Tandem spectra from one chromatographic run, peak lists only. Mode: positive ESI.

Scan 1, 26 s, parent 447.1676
mass=445.1797, height=0.55; mass=445.1429, height=0.72; mass=309.1141, height=0.46; mass=307.1013, height=0.49; mass=164.0911, height=0.35; mass=163.0588, height=0.46;
mass=147.0642, height=1.00; mass=129.0545, height=0.60; mass=85.0281, height=0.45

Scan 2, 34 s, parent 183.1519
mass=183.1496, height=0.44; mass=157.1419, height=0.08; mass=156.1394, height=1.00; mass=72.0822, height=0.43

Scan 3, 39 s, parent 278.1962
mass=278.1944, height=1.00; mass=234.1366, height=0.05; mass=233.1344, height=0.37; mass=218.1097, height=0.02; mass=205.1017, height=0.02; mass=191.0862, height=0.06;
mass=155.0861, height=0.03; mass=117.0708, height=0.09; mass=105.0707, height=0.08; mass=91.0555, height=0.07

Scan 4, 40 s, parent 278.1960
mass=278.1945, height=1.00; mass=234.1370, height=0.06; mass=233.1343, height=0.38; mass=205.1020, height=0.02; mass=191.0867, height=0.06; mass=179.0858, height=0.02;
mass=155.0861, height=0.04; mass=117.0707, height=0.09; mass=105.0707, height=0.08; mass=91.0555, height=0.07

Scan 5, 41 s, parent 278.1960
mass=278.1944, height=1.00; mass=234.1367, height=0.06; mass=233.1344, height=0.38; mass=218.1095, height=0.02; mass=205.1017, height=0.02; mass=191.0866, height=0.06;
mass=155.0864, height=0.04; mass=117.0707, height=0.09; mass=105.0708, height=0.08; mass=91.0553, height=0.07

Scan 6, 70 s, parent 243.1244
mass=227.1609, height=0.08; mass=225.1800, height=0.06; mass=209.1560, height=0.07; mass=201.1186, height=0.06; mass=183.1466, height=0.18; mass=163.1528, height=0.07;
mass=156.1366, height=0.13; mass=113.0594, height=1.00; mass=83.0211, height=0.08; mass=81.0693, height=0.06

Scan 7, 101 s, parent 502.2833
mass=502.2783, height=0.53; mass=416.2159, height=0.25; mass=415.2104, height=0.65; mass=281.1364, height=0.15; mass=135.0822, height=0.12; mass=119.0852, height=0.61;
mass=89.0760, height=0.05; mass=88.0770, height=1.00

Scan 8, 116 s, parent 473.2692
mass=473.2628, height=1.00; mass=471.3488, height=0.04; mass=471.2964, height=0.03; mass=459.2044, height=0.06; mass=441.2100, height=0.04; mass=415.2102, height=0.04;
mass=413.2667, height=0.03; mass=281.1392, height=0.04; mass=199.1179, height=0.03; mass=119.0851, height=0.18

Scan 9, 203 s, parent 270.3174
mass=270.3149, height=1.00; mass=253.9703, height=0.01; mass=253.1947, height=0.01; mass=210.9668, height=0.01; mass=168.9439, height=0.01; mass=163.1479, height=0.01;
mass=158.1863, height=0.02; mass=156.1678, height=0.01; mass=141.0300, height=0.01; mass=119.0857, height=0.01

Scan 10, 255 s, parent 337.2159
mass=278.1810, height=0.22; mass=277.1800, height=1.00; mass=235.1651, height=0.08; mass=222.1245, height=0.05; mass=221.1171, height=0.36; mass=204.1059, height=0.06;
mass=203.1059, height=0.62; mass=162.0983, height=0.08; mass=161.0975, height=0.84

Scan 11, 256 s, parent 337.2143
mass=278.1841, height=0.19; mass=277.1786, height=1.00; mass=235.1696, height=0.07; mass=222.1178, height=0.05; mass=221.1166, height=0.34; mass=203.1071, height=0.56;
mass=162.0957, height=0.04; mass=161.0962, height=0.64

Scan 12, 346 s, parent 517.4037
mass=517.3965, height=1.00; mass=515.3312, height=0.06; mass=515.3030, height=0.06; mass=439.3582, height=0.04; mass=428.3272, height=0.06; mass=427.3203, height=0.27;
mass=413.3390, height=0.12; mass=411.3202, height=0.03; mass=303.1975, height=0.04; mass=88.0788, height=0.09

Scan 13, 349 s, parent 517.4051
mass=517.4019, height=1.00; mass=515.3268, height=0.05; mass=457.3512, height=0.06; mass=455.3479, height=0.07; mass=441.3422, height=0.05; mass=427.3726, height=0.06;
mass=427.3207, height=0.36; mass=413.3326, height=0.06; mass=369.2428, height=0.05; mass=88.0756, height=0.15

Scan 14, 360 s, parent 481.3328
mass=481.3282, height=1.00; mass=479.3471, height=0.07; mass=479.3134, height=0.08; mass=465.3673, height=0.02; mass=465.3271, height=0.05; mass=464.3256, height=0.16;
mass=463.3158, height=0.38; mass=299.1606, height=0.04; mass=298.1522, height=0.23; mass=297.1467, height=0.03

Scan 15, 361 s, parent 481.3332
mass=481.3286, height=1.00; mass=479.3121, height=0.09; mass=465.3845, height=0.02; mass=465.3291, height=0.06; mass=464.3236, height=0.20; mass=463.3775, height=0.03;
mass=463.3160, height=0.50; mass=445.3293, height=0.02; mass=299.1549, height=0.06; mass=298.1523, height=0.23

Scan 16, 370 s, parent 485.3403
mass=485.3352, height=1.00; mass=483.3812, height=0.17; mass=483.3398, height=0.35; mass=483.2690, height=0.08; mass=465.3235, height=0.12; mass=425.3375, height=0.14;
mass=424.2976, height=0.07; mass=409.3708, height=0.15; mass=219.1753, height=0.13; mass=109.1030, height=0.08

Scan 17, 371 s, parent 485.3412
mass=485.3350, height=1.00; mass=483.3370, height=0.45; mass=483.2903, height=0.11; mass=465.3390, height=0.14; mass=427.3558, height=0.09; mass=427.3177, height=0.08;
mass=425.3323, height=0.08; mass=410.3856, height=0.11; mass=409.3802, height=0.31; mass=109.1022, height=0.11

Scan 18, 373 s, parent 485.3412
mass=485.3427, height=1.00; mass=483.3406, height=0.70; mass=483.3062, height=0.63; mass=483.2936, height=0.40; mass=465.3337, height=0.42; mass=425.3463, height=0.36;
mass=424.3168, height=0.30; mass=410.3863, height=0.45; mass=219.1735, height=0.33; mass=110.1050, height=0.28

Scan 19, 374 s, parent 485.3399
mass=485.3335, height=1.00; mass=483.3803, height=0.17; mass=483.3344, height=0.45; mass=483.2685, height=0.15; mass=468.3145, height=0.12; mass=441.3344, height=0.15;
mass=425.3384, height=0.11; mass=409.3807, height=0.32; mass=299.1483, height=0.12; mass=219.1730, height=0.16

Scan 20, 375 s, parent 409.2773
mass=391.3318, height=0.04; mass=220.1776, height=0.17; mass=219.1744, height=0.79; mass=203.1793, height=0.08; mass=173.0949, height=0.10; mass=149.1313, height=0.06;
mass=145.0619, height=0.05; mass=110.1027, height=0.07; mass=109.1017, height=1.00

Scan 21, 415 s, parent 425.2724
mass=423.3224, height=0.10; mass=409.3441, height=0.09; mass=220.1774, height=0.13; mass=219.1745, height=0.85; mass=207.0992, height=0.08; mass=203.1806, height=0.24;
mass=161.1299, height=0.05; mass=147.1165, height=0.05; mass=110.1046, height=0.09; mass=109.1017, height=1.00

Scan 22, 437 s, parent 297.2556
mass=169.1068, height=0.04; mass=168.1014, height=0.52; mass=151.0949, height=0.12; mass=150.0923, height=1.00; mass=96.0457, height=0.04; mass=71.0887, height=0.04

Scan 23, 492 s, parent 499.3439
mass=497.3518, height=0.23; mass=497.3409, height=0.26; mass=497.2938, height=0.11; mass=482.3322, height=0.32; mass=481.3268, height=1.00; mass=464.3221, height=0.08;
mass=463.3565, height=0.06; mass=463.3132, height=0.25; mass=298.1517, height=0.09; mass=230.1286, height=0.08

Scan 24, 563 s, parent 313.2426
mass=201.1131, height=0.05; mass=183.1027, height=0.38; mass=128.0399, height=0.08; mass=127.0391, height=1.00; mass=99.0453, height=0.23

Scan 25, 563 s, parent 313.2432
mass=183.1003, height=0.25; mass=128.0417, height=0.08; mass=127.0400, height=1.00; mass=99.0436, height=0.27

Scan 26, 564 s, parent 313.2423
mass=201.1129, height=0.05; mass=183.1007, height=0.12; mass=128.0413, height=0.07; mass=127.0387, height=1.00; mass=100.0478, height=0.05; mass=99.0440, height=0.34

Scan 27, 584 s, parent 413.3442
mass=413.3412, height=0.78; mass=411.3623, height=0.11; mass=396.3330, height=0.30; mass=395.3316, height=1.00; mass=377.3162, height=0.08; mass=266.1754, height=0.40;
mass=228.1231, height=0.29; mass=210.1120, height=0.34; mass=208.0974, height=0.06; mass=203.1794, height=0.07

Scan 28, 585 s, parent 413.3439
mass=413.3400, height=0.72; mass=411.3670, height=0.08; mass=397.3311, height=0.07; mass=396.3326, height=0.29; mass=395.3294, height=1.00; mass=284.1867, height=0.10;
mass=282.1686, height=0.06; mass=266.1743, height=0.30; mass=228.1248, height=0.28; mass=210.1117, height=0.33

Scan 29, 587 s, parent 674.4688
mass=601.3702, height=0.16; mass=546.3137, height=0.37; mass=545.3090, height=1.00; mass=527.2984, height=0.22; mass=490.2507, height=0.19; mass=489.2487, height=0.72;
mass=471.2364, height=0.15; mass=433.1840, height=0.31; mass=323.1845, height=0.64; mass=267.1217, height=0.32

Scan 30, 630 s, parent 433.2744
mass=433.2716, height=1.00; mass=415.2145, height=0.02; mass=270.1408, height=0.03; mass=231.0964, height=0.10; mass=174.1018, height=0.03; mass=173.0964, height=0.18;
mass=145.1018, height=0.05; mass=145.0640, height=0.04; mass=135.0827, height=0.03; mass=119.0872, height=0.07

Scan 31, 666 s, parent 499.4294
mass=499.4230, height=0.31; mass=497.3925, height=0.30; mass=497.3246, height=0.71; mass=441.3707, height=0.93; mass=219.1745, height=0.29; mass=215.1772, height=0.36;
mass=189.1649, height=0.28; mass=189.0910, height=1.00; mass=147.1188, height=0.27; mass=88.0785, height=0.63

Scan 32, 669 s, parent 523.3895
mass=483.3754, height=0.05; mass=482.3639, height=0.07; mass=481.3620, height=0.39; mass=465.3607, height=0.04; mass=464.3552, height=0.28; mass=463.3559, height=1.00;
mass=83.0211, height=0.17

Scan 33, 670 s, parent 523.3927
mass=504.3806, height=0.06; mass=482.3687, height=0.15; mass=481.3647, height=0.34; mass=464.3562, height=0.26; mass=463.3548, height=1.00; mass=83.0220, height=0.15

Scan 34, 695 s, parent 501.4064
mass=499.3012, height=0.52; mass=443.3749, height=0.06; mass=442.3746, height=0.36; mass=441.3711, height=1.00; mass=425.3743, height=0.10; mass=424.3623, height=0.20;
mass=423.3617, height=0.58; mass=191.1077, height=0.34; mass=173.0956, height=0.07; mass=97.0646, height=0.14

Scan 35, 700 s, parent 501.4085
mass=501.4048, height=0.05; mass=499.4219, height=0.04; mass=499.2975, height=0.04; mass=443.3824, height=0.09; mass=442.3752, height=0.31; mass=441.3711, height=1.00;
mass=425.3762, height=0.04; mass=424.3663, height=0.15; mass=423.3611, height=0.33; mass=109.1000, height=0.06

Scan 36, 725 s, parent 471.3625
mass=471.3589, height=0.40; mass=441.3730, height=0.08; mass=175.1113, height=0.10; mass=174.0994, height=0.14; mass=173.0958, height=1.00; mass=147.1174, height=0.07;
mass=145.1001, height=0.13; mass=145.0653, height=0.18; mass=131.0483, height=0.07; mass=79.0561, height=0.07

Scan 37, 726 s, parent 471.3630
mass=471.3569, height=0.84; mass=441.3744, height=0.10; mass=219.1756, height=0.08; mass=175.1103, height=0.10; mass=174.0994, height=0.13; mass=173.0966, height=1.00;
mass=145.1013, height=0.10; mass=145.0651, height=0.19; mass=133.0641, height=0.08; mass=131.0486, height=0.07

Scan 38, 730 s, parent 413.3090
mass=220.1780, height=0.14; mass=219.1752, height=0.70; mass=149.1329, height=0.06; mass=110.1048, height=0.09; mass=109.1020, height=1.00

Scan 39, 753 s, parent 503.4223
mass=443.3864, height=0.15; mass=426.3810, height=0.38; mass=425.3773, height=1.00; mass=423.3633, height=0.14; mass=241.1081, height=0.14; mass=203.1786, height=0.48;
mass=191.1789, height=0.20; mass=191.1073, height=0.12; mass=177.1277, height=0.19; mass=88.0765, height=0.55

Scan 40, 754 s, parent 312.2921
mass=245.2315, height=0.97; mass=219.2104, height=0.60; mass=166.0551, height=0.52; mass=147.1141, height=0.50; mass=111.1201, height=0.68; mass=107.0810, height=0.76;
mass=101.0604, height=0.86; mass=99.0453, height=0.59; mass=83.0862, height=0.51; mass=81.0701, height=1.00

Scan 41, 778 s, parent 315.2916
mass=263.1632, height=0.07; mass=203.1643, height=0.12; mass=177.0613, height=0.07; mass=165.0894, height=0.06; mass=149.0621, height=0.09; mass=113.1339, height=0.10;
mass=92.0436, height=0.08; mass=91.0395, height=1.00; mass=73.0307, height=0.48; mass=71.0868, height=0.18

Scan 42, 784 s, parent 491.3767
mass=476.4060, height=0.13; mass=475.4019, height=0.45; mass=423.3570, height=0.13; mass=192.1080, height=0.12; mass=191.1067, height=1.00; mass=173.0961, height=0.54;
mass=145.1003, height=0.12; mass=135.0455, height=0.16; mass=107.0484, height=0.12; mass=97.0654, height=0.49

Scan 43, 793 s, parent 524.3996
mass=473.3624, height=0.07; mass=191.1063, height=0.04; mass=174.0993, height=0.17; mass=173.0962, height=1.00; mass=145.1019, height=0.06; mass=145.0647, height=0.08;
mass=131.0496, height=0.13

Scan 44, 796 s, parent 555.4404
mass=366.2618, height=0.08; mass=255.1428, height=0.17; mass=254.1389, height=1.00; mass=236.1286, height=0.19

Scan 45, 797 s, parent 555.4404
mass=366.2609, height=0.08; mass=255.1421, height=0.17; mass=254.1389, height=1.00; mass=236.1286, height=0.19

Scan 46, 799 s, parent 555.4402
mass=413.2680, height=0.05; mass=366.2628, height=0.08; mass=255.1434, height=0.19; mass=254.1387, height=1.00; mass=253.1249, height=0.04; mass=252.1224, height=0.20;
mass=236.1272, height=0.19; mass=234.1125, height=0.04; mass=208.1332, height=0.04

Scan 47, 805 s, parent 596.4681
mass=549.3145, height=0.22; mass=368.2379, height=0.32; mass=209.1125, height=0.22; mass=178.0582, height=0.35; mass=177.0547, height=1.00; mass=168.0380, height=0.35;
mass=151.1023, height=0.20; mass=133.0953, height=0.20; mass=99.0459, height=0.19; mass=88.0758, height=0.96

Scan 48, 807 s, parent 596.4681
mass=508.5516, height=0.19; mass=255.2362, height=0.14; mass=177.1228, height=0.11; mass=177.0560, height=1.00; mass=157.1313, height=0.17; mass=145.0321, height=0.14;
mass=97.1030, height=0.11; mass=95.0865, height=0.10; mass=89.0694, height=0.19; mass=88.0767, height=1.00

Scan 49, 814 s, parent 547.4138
mass=547.4089, height=0.16; mass=309.1827, height=0.32; mass=291.1699, height=1.00; mass=263.1754, height=0.21; mass=173.0965, height=0.53; mass=147.0826, height=0.22;
mass=145.1050, height=0.18; mass=137.1310, height=0.18; mass=121.1031, height=0.19; mass=88.0771, height=0.17

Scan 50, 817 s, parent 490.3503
mass=475.4056, height=0.08; mass=475.3251, height=0.06; mass=474.3238, height=0.32; mass=473.3172, height=1.00; mass=417.2522, height=0.12; mass=217.1946, height=0.05;
mass=190.0936, height=0.09; mass=189.0914, height=0.71; mass=161.0975, height=0.08; mass=133.0639, height=0.09

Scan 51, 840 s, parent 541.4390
mass=539.3647, height=0.08; mass=525.3858, height=0.09; mass=497.3599, height=0.06; mass=482.3668, height=0.29; mass=481.3655, height=1.00; mass=189.0904, height=0.10;
mass=173.0948, height=0.12; mass=149.0994, height=0.07; mass=145.1058, height=0.06; mass=121.0987, height=0.09

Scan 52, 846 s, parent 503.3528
mass=503.3493, height=1.00; mass=489.3158, height=0.02; mass=425.3714, height=0.02; mass=407.3673, height=0.03; mass=295.2407, height=0.04; mass=249.1118, height=0.05;
mass=232.1028, height=0.04; mass=231.0988, height=0.22; mass=177.1628, height=0.03; mass=175.1442, height=0.02

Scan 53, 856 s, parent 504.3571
mass=504.3527, height=0.42; mass=232.1025, height=0.14; mass=231.0997, height=1.00; mass=213.0892, height=0.08

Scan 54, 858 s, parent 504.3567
mass=504.3523, height=0.57; mass=489.4226, height=0.08; mass=465.3741, height=0.05; mass=425.3768, height=0.08; mass=407.3607, height=0.04; mass=232.1022, height=0.18;
mass=231.0991, height=1.00; mass=213.0895, height=0.09; mass=189.0925, height=0.10

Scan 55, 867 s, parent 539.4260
mass=502.3988, height=0.10; mass=480.3899, height=0.09; mass=479.3857, height=0.40; mass=229.0802, height=0.06; mass=189.0904, height=0.13; mass=149.0901, height=0.09;
mass=148.0836, height=0.44; mass=147.0801, height=1.00; mass=120.0896, height=0.07; mass=119.0849, height=0.20

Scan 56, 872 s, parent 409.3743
mass=409.3790, height=0.18; mass=191.1792, height=0.06; mass=169.1218, height=0.09; mass=152.1149, height=0.13; mass=151.1119, height=1.00; mass=149.1327, height=0.05;
mass=123.1162, height=0.05; mass=95.0495, height=0.05

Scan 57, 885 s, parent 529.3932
mass=190.0941, height=0.12; mass=189.0916, height=1.00; mass=161.0959, height=0.19; mass=161.0585, height=0.09; mass=160.0524, height=0.04; mass=133.0647, height=0.16

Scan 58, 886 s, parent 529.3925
mass=529.3868, height=0.06; mass=190.0940, height=0.13; mass=189.0910, height=1.00; mass=161.0954, height=0.16; mass=161.0594, height=0.08; mass=160.0514, height=0.05;
mass=133.0649, height=0.17

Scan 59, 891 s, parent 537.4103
mass=353.3060, height=0.10; mass=207.1025, height=0.10; mass=191.1053, height=0.10; mass=189.0891, height=0.11; mass=174.0985, height=0.23; mass=173.0959, height=1.00;
mass=167.1064, height=0.11; mass=149.0956, height=0.16; mass=145.1010, height=0.11; mass=145.0653, height=0.19

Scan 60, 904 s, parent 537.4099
mass=519.5624, height=0.54; mass=477.3640, height=0.78; mass=295.2982, height=0.35; mass=207.1013, height=0.69; mass=191.1052, height=0.34; mass=177.1296, height=0.32;
mass=173.0934, height=1.00; mass=149.0989, height=0.88; mass=147.0797, height=0.85; mass=135.0831, height=0.35

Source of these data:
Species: Euphorbia hyssopifolia
Mass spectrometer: Maxis II q-TOF
Preparation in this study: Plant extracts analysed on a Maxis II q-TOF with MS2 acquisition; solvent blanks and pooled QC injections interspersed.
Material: stem
Project: Various plant parts
